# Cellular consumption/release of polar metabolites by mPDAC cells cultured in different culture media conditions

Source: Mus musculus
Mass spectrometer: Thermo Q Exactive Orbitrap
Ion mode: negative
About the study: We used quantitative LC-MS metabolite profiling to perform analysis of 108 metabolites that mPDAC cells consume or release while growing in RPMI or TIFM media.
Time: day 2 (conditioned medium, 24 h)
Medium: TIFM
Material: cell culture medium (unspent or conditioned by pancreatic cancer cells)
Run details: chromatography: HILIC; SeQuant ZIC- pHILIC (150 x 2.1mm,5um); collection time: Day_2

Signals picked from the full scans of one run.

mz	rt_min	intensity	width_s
173.959	8.54	5.9e5	31
94.981	8.56	1.1e7	14
104.000	8.56	1.6e6	8
100.986	8.56	4.8e5	12
174.956	8.56	3.8e5	31
96.971	8.58	5.2e5	11
182.086	8.60	5.6e6	12
235.956	8.60	4.8e5	31
135.031	8.64	7.0e5	12
139.044	8.64	4.2e5	12
96.978	8.64	3.3e5	86
169.057	8.70	5.0e5	11
343.024	8.70	3.0e5	12
232.927	8.72	8.9e5	30
297.088	8.72	6.1e5	11
310.905	8.74	3.4e5	24
95.981	8.76	4.4e5	10
167.022	8.80	1.0e6	11
80.917	8.80	9.1e5	5
78.919	8.80	8.6e5	5
100.986	8.82	4.2e5	5
94.981	8.86	1.1e7	13
96.971	8.86	2.9e6	4
140.920	8.86	8.5e5	10
142.918	8.86	8.5e5	11
330.864	8.86	6.7e5	12
255.884	8.86	3.9e5	12
254.884	8.88	4.3e6	13
252.886	8.88	3.9e6	13
78.919	8.88	1.3e6	10
100.986	8.88	4.4e5	11
253.886	8.88	3.6e5	13
256.881	8.88	2.6e5	12
98.968	8.90	3.7e6	4
286.914	8.98	2.7e6	23
209.936	8.98	2.2e6	23
96.966	8.98	4.4e5	16
238.963	8.98	3.5e5	8
236.965	8.98	3.3e5	10
208.936	9.00	2.4e7	23
